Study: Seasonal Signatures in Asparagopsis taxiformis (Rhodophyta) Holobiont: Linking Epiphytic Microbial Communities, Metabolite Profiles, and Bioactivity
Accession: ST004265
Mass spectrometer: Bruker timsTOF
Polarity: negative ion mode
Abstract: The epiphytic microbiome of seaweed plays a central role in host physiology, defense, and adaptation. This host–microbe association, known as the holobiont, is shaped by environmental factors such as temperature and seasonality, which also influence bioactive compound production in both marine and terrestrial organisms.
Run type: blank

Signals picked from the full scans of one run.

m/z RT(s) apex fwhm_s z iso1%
719.6061 631 2.9e3 22 1 44
718.8402 631 2.2e3 13 - -
719.6860 631 2.2e3 15 - -
719.8485 631 2.1e3 13 - -
719.2006 631 2.0e3 15 - -
486.2735 631 2.0e3 74 - -
718.7930 631 2.0e3 15 - -
695.4461 631 2.0e3 9 - -
718.7613 631 1.9e3 13 3 111
719.7670 631 1.9e3 13 - -
718.6698 631 1.7e3 11 2 117
718.3148 633 1.3e6 19 1 30
312.2911 633 3.4e5 19 1 22
329.2883 633 1.8e5 43 1 26
677.5496 633 5.8e4 58 1 50
653.4590 633 2.0e4 26 1 52
515.2816 633 6.2e3 72 - -
673.5055 633 4.6e3 22 1 50
638.2877 633 4.5e3 19 1 43
719.5508 633 4.2e3 22 1 43
537.3944 633 4.2e3 57 1 34
418.3433 633 4.0e3 74 - -
864.5212 633 3.3e3 61 1 46
613.3292 633 3.3e3 57 - -
659.4895 633 2.4e3 32 - -
719.1374 633 2.3e3 11 - -
718.9604 633 2.3e3 15 - -
624.4769 633 2.2e3 109 - -
601.3553 633 2.2e3 67 - -
719.8136 633 2.1e3 15 3 76
719.0672 633 2.1e3 15 1 66
719.0380 633 2.1e3 13 - -
719.7538 633 2.0e3 13 - -
340.3230 633 2.0e3 22 - -
718.8985 633 2.0e3 15 - -
718.6902 633 2.0e3 13 - -
719.7869 633 1.9e3 13 - -
719.9459 633 1.8e3 15 - -
720.0108 633 1.8e3 13 - -
719.8804 633 1.8e3 19 - -
733.4352 633 1.7e3 15 - -
641.5731 635 2.6e4 57 1 51
594.3762 635 1.2e4 59 1 44
658.2921 635 8.3e3 17 1 30
716.6092 635 7.2e3 71 1 52
365.2651 635 5.1e3 95 - -
419.1514 635 5.0e3 123 1 31
357.3198 635 4.8e3 56 - -
647.3063 635 4.5e3 59 - -
467.2325 635 4.3e3 30 - -
732.3305 635 3.7e3 30 1 40
903.6223 635 3.2e3 41 1 50
726.6249 635 3.0e3 33 - -
740.6400 635 2.9e3 30 - -
845.6366 635 2.8e3 52 1 69
665.3167 635 2.5e3 49 - -
487.2690 635 2.5e3 75 - -
433.2630 635 2.3e3 77 - -
699.5205 635 2.2e3 40 - -
719.6492 635 2.1e3 17 3 70
320.9986 635 2.0e3 13 - -
644.5752 635 1.8e3 47 - -
719.9209 635 1.7e3 11 - -
389.3093 637 2.9e5 88 1 30
533.3521 637 6.9e4 62 1 42
746.3455 637 6.3e3 28 1 33
680.6198 637 6.0e3 31 1 43
701.5419 637 4.8e3 51 1 54
485.2714 637 4.7e3 97 - -
540.3284 637 2.4e3 59 - -
605.4464 637 2.2e3 65 - -
767.6213 637 2.1e3 9 - -
347.2986 637 2.0e3 26 - -
682.6333 637 1.8e3 34 - -
669.6041 637 1.7e3 54 - -
729.6256 639 7.7e3 50 1 58
597.3682 639 6.5e3 66 1 43
734.3100 639 5.6e3 20 - -
611.3839 639 3.7e3 60 1 58
710.2651 639 3.3e3 21 - -
121.0296 639 2.0e3 53 - -
1173.7602 639 1.9e3 13 1 70
487.3646 639 1.8e3 55 - -
417.3406 641 1.2e4 70 - -
662.3279 641 9.2e3 11 1 42
648.3106 641 8.6e3 13 1 46
668.3184 641 6.9e3 11 1 38
240.0792 641 6.4e3 76 - -
612.3314 641 5.6e3 62 - -
527.4471 641 5.4e3 48 1 42
643.5754 641 5.4e3 57 - -
479.3051 641 5.1e3 63 1 43
682.3332 641 4.5e3 11 - -
501.4171 641 3.9e3 64 - -
737.4699 641 3.9e3 52 1 56
443.1417 641 3.2e3 87 - -
473.3853 643 3.3e5 69 1 36
533.4064 643 2.3e5 59 1 41
701.5940 643 1.2e5 52 1 54
551.3627 643 2.8e4 62 1 46
1175.7762 643 2.6e4 20 1 75
593.3737 643 2.6e4 57 - -
328.2858 643 4.6e3 17 - -
221.0673 643 4.3e3 72 - -
762.5797 643 2.9e3 72 - -
679.4489 643 2.7e3 60 - -
367.1626 643 2.4e3 83 - -
773.6336 643 2.3e3 52 - -
1211.7527 643 2.0e3 21 1 82
596.3769 643 1.8e3 57 - -
617.4822 644 8.7e4 80 - -
434.3089 644 3.3e4 9 1 24
785.6693 644 2.8e4 65 1 66
715.6093 644 1.1e4 69 - -
409.3115 644 7.0e3 7 - -
620.4839 644 6.1e3 85 - -
525.3105 644 4.2e3 89 - -
141.0170 644 4.0e3 51 - -
425.1854 644 1.9e3 50 - -
539.3265 646 4.9e3 61 - -
732.2942 646 4.6e3 9 - -
561.4383 646 3.6e3 57 1 46
477.3871 646 2.0e3 61 - -
654.3023 648 6.1e4 11 1 28
239.0779 648 3.6e4 90 - -
450.2963 648 2.8e4 103 - -
534.3023 648 5.4e3 12 - -
299.0447 648 3.5e3 100 - -
759.6172 648 2.7e3 72 - -
162.9826 650 1.8e4 9 - -
529.4627 652 1.5e5 37 1 40
547.4220 652 7.9e3 92 - -
509.2615 652 6.6e3 116 1 48
403.3248 652 5.1e3 99 - -
366.1657 652 4.6e3 83 - -
761.5773 652 4.1e3 82 - -
523.3930 652 2.3e3 98 - -
735.5274 652 2.2e3 70 - -
311.1175 652 2.1e3 91 - -
788.6721 653 3.0e3 69 - -
833.6767 653 2.7e3 48 - -
569.2822 653 2.4e3 56 - -
763.5779 653 1.9e3 72 - -
657.3350 653 1.9e3 54 - -
411.1698 653 1.8e3 46 - -
320.9989 653 1.8e3 8 - -
967.5435 655 9.3e4 17 1 71
953.5279 655 5.0e4 19 1 74
618.4844 655 4.5e4 81 - -
1003.5096 655 3.4e3 19 1 79
585.3601 655 3.0e3 82 - -
363.1849 655 2.7e3 106 - -
302.9880 655 1.7e3 8 - -
671.3507 655 1.7e3 52 - -
943.4995 656 7.9e3 19 1 79
614.3580 656 4.2e3 88 1 62
629.2263 656 1.9e3 8 - -
531.3729 656 1.9e3 67 - -
502.4193 656 1.8e3 50 - -
554.3632 656 1.7e3 52 - -
404.3279 656 1.7e3 88 - -
484.3059 658 3.3e4 7 1 25
282.2805 658 3.3e4 11 1 19
672.2735 658 8.1e3 11 1 37
161.1004 658 7.6e3 46 - -
549.3834 658 5.4e3 76 1 48
359.0147 658 3.0e3 21 - -
925.5326 658 2.2e3 17 1 70
775.5552 658 1.9e3 12 - -
686.3085 660 1.8e5 11 1 31
700.3242 660 1.2e5 11 1 31
619.4833 660 1.8e4 83 - -
117.9287 660 1.5e4 41 - -
516.2875 660 1.0e4 12 - -
640.3026 660 7.1e3 11 1 29
114.9344 660 6.7e3 46 - -
678.2784 660 5.4e3 11 1 66
476.2760 660 5.0e3 12 - -
182.9887 660 4.8e3 297 - -
496.2825 660 4.8e3 12 - -
543.4420 660 3.6e3 14 - -
380.7145 660 2.7e3 39 - -
383.1748 660 2.6e3 84 - -
731.4359 660 2.6e3 67 1 58
405.0367 660 2.3e3 11 - -
556.3024 660 2.2e3 14 - -
687.5784 662 1.1e5 76 1 54
365.1643 662 1.4e4 82 - -
100.9337 662 8.4e3 75 - -
677.4492 662 8.2e3 55 1 58
581.3581 662 5.2e3 92 1 30
241.0748 662 4.2e3 76 - -
548.4245 662 3.7e3 77 - -
381.3741 662 2.1e3 30 - -
526.3128 662 2.1e3 68 - -
116.9286 664 1.1e5 46 - -
789.5285 664 1.5e4 16 1 47
663.4880 664 6.1e3 97 1 54
130.9442 664 5.7e3 50 - -
307.1958 664 4.6e3 72 - -
118.9270 664 4.1e3 33 - -
723.4545 664 3.9e3 79 1 63
674.2877 664 2.1e3 14 - -
1127.7409 664 1.8e3 10 - -
813.5729 665 5.0e4 13 1 49
799.5577 665 3.6e4 14 1 49
831.6745 665 7.4e3 79 1 73
753.5515 665 4.9e3 14 1 53
157.1235 665 2.7e3 112 - -
760.6197 665 1.8e3 60 - -
579.3576 667 2.6e4 87 1 45
311.2961 667 6.5e3 10 - -
118.9186 667 3.1e3 52 - -
666.5798 667 2.7e3 10 - -
839.5855 667 2.5e3 23 - -
702.5451 667 2.5e3 30 - -
886.6636 667 2.3e3 15 1 70
652.5648 667 2.3e3 12 - -
826.6413 667 2.2e3 16 1 62
237.0988 667 1.8e3 77 - -
126.9050 669 1.1e5 126 - -
997.5540 669 4.3e4 21 - -
999.5572 669 1.9e4 21 - -
872.6453 669 2.4e3 16 - -
1001.5593 669 2.3e3 21 - -
144.9648 669 2.1e3 151 - -
365.2188 669 2.1e3 73 - -
931.6550 669 1.9e3 5 - -
665.4888 670 1.7e3 84 - -
983.5383 671 2.5e4 21 1 74
863.5887 671 1.3e4 15 1 57
849.5729 671 9.6e3 14 1 57
839.5442 671 5.0e3 14 1 54
337.3116 671 3.7e3 10 - -
691.5774 671 2.7e3 78 - -
825.5705 671 1.9e3 20 - -
862.6171 671 1.7e3 10 - -
998.5569 672 3.3e4 21 - -
1000.5578 672 7.1e3 25 - -
325.0096 672 2.7e3 13 - -
115.9208 672 1.7e3 30 - -
973.5092 674 5.0e3 25 1 83
905.6390 674 4.1e3 8 1 44
434.3090 675 2.5e4 7 1 25
343.0204 675 2.4e3 6 - -
668.3174 677 8.9e3 13 1 28
666.2388 677 7.7e3 10 1 24
682.3322 677 5.0e3 14 1 30
605.4785 677 3.5e3 20 1 45
536.3187 677 2.6e3 7 - -
662.3269 677 2.5e3 12 - -
690.2833 678 1.1e5 12 1 30
676.2690 678 5.2e4 12 1 27
284.2597 678 3.3e4 12 1 19
591.4632 678 5.6e3 19 1 41
254.2492 678 3.0e3 6 - -
570.2443 678 1.7e3 6 - -
658.2771 681 3.1e4 7 1 26
672.2926 681 1.8e4 8 1 28
648.2485 681 2.2e3 6 - -
488.2574 681 1.7e3 6 - -
686.3082 683 1.6e5 12 1 33
700.3238 683 8.3e4 13 1 32
516.2877 683 1.1e4 14 1 30
666.3021 683 7.5e3 12 1 37
476.2757 683 4.6e3 15 1 31
556.3004 683 3.1e3 14 - -
391.0209 683 2.8e3 10 - -
405.0371 683 2.7e3 11 - -
680.3176 684 1.3e4 11 1 28
640.3028 684 7.6e3 12 1 28
496.2818 684 3.7e3 13 - -
305.0033 684 2.9e3 10 - -
345.0160 684 2.0e3 8 - -
332.2965 684 1.9e3 12 - -
236.9162 695 3.2e4 18 - -
237.9159 695 5.6e3 16 - -
234.9207 695 2.3e3 26 - -
316.8900 695 2.2e3 16 - -
174.8875 695 1.8e3 12 - -
172.9581 698 4.7e3 23 - -
154.9475 698 4.6e3 24 - -
376.8561 698 3.4e3 16 - -
156.9438 698 1.8e3 18 - -
318.8852 699 7.2e3 11 - -
298.8792 699 3.5e3 12 - -
239.9119 699 3.4e3 15 - -
100.9679 699 2.8e3 15 - -
122.9695 700 1.5e4 10 - -
178.9453 700 1.0e4 13 - -
118.9250 700 7.0e3 14 - -
180.9409 700 5.8e3 12 - -
200.8929 700 5.7e3 13 - -
176.9495 700 4.2e3 22 - -
320.8813 700 4.0e3 10 - -
378.8519 700 3.4e3 14 - -
300.8754 700 2.7e3 11 - -
174.9538 700 2.1e3 17 - -
380.8475 700 1.8e3 7 - -
238.9123 702 1.8e4 17 - -
240.9083 702 5.8e3 15 - -
158.9390 702 4.3e3 17 - -
278.8720 702 3.7e3 14 - -
134.8947 703 2.7e4 19 - -
276.8750 703 1.5e4 14 - -
136.8919 703 9.6e3 18 - -
277.8748 703 3.8e3 15 - -
135.8948 703 3.4e3 17 - -
132.9003 703 1.7e3 11 - -
198.8970 704 4.0e3 28 - -
354.8562 705 2.7e3 27 - -
274.8803 706 3.0e3 15 - -
119.9470 708 2.3e3 13 - -
196.9026 709 4.0e3 59 - -
304.8585 709 1.7e3 8 - -
134.9733 710 2.4e3 78 - -
246.8985 711 6.1e3 20 - -
410.8232 711 1.8e3 12 - -
116.9724 712 2.8e3 26 - -
180.9265 712 2.6e3 23 - -
118.9518 714 7.1e3 17 - -
352.8619 714 7.1e3 19 - -
286.8910 714 4.5e3 21 - -
120.9488 714 2.2e3 18 - -
248.8952 716 1.7e3 16 - -
392.8558 717 4.9e3 19 - -
498.8197 717 1.7e3 17 - -
458.8278 718 2.8e3 36 - -
288.8887 718 1.8e3 18 - -
192.9117 721 1.9e3 48 - -
240.8710 721 1.7e3 17 - -
482.8714 724 2.1e3 37 - -
238.8708 724 1.7e3 14 - -
194.9061 725 3.1e4 66 - -
138.9106 725 2.2e3 63 - -
162.8937 725 2.1e3 16 - -
734.7362 725 1.7e3 26 - -
195.9061 726 5.2e3 64 - -
284.8677 727 2.4e3 46 - -
364.8767 727 1.9e3 50 - -
162.9603 728 4.6e3 60 - -
506.8328 729 1.2e4 33 - -
579.8123 729 4.6e3 27 1 53
522.8068 729 3.1e3 40 - -
646.7863 729 2.1e3 29 - -
428.8558 729 1.8e3 21 - -
456.8047 729 1.8e3 40 - -
718.7620 730 5.2e3 26 - -
632.7947 730 4.3e3 25 - -
640.7817 730 3.5e3 32 1 53
620.7857 730 2.9e3 24 - -
375.8561 730 2.8e3 31 - -
390.8319 730 2.3e3 39 - -
726.7493 730 2.0e3 17 - -
335.9003 730 1.9e3 31 - -
160.9496 730 1.7e3 43 - -
144.9756 731 1.7e4 60 - -
206.9502 731 1.7e4 54 - -
612.7976 731 1.3e4 26 1 10
347.8869 731 1.2e4 25 - -
367.8831 731 1.1e4 28 1 18
456.8348 731 4.4e3 45 - -
665.7803 731 4.3e3 23 - -
176.8955 731 3.6e3 69 - -
416.8995 731 3.1e3 43 - -
246.9429 731 2.6e3 50 - -
628.7711 731 2.4e3 39 - -
562.8005 731 2.2e3 49 - -
840.6996 731 1.9e3 31 - -
228.9322 732 2.5e4 54 - -
440.8608 732 1.6e4 35 - -
312.9146 732 1.4e4 44 - -
416.8423 732 5.8e3 46 - -
408.8559 732 4.1e3 27 - -
417.8618 732 3.5e3 43 - -
685.7766 732 3.1e3 24 - -
738.7586 732 2.4e3 23 - -
350.8397 732 2.3e3 50 - -
746.7452 732 1.9e3 21 - -
693.7639 732 1.9e3 23 - -
771.7436 732 1.9e3 20 - -
400.8685 733 4.2e4 35 1 9
824.7254 733 7.2e3 24 - -
559.8159 733 3.4e3 31 - -
334.8967 734 3.4e4 44 - -
188.9395 734 3.2e4 60 - -
546.8251 734 5.4e3 30 - -
310.9355 734 2.9e3 62 - -
270.9429 734 2.7e3 61 - -
355.8737 734 2.6e3 30 - -
930.6894 734 2.6e3 31 - -
428.8390 734 1.9e3 26 - -
376.9072 735 3.9e3 50 - -
178.9032 735 2.4e3 67 - -
587.7994 735 2.1e3 32 - -
673.7671 737 2.5e3 24 - -
184.9683 738 1.8e3 41 - -
294.9043 739 2.4e4 46 - -
384.8768 739 4.2e3 39 - -
434.8525 739 3.8e3 113 - -
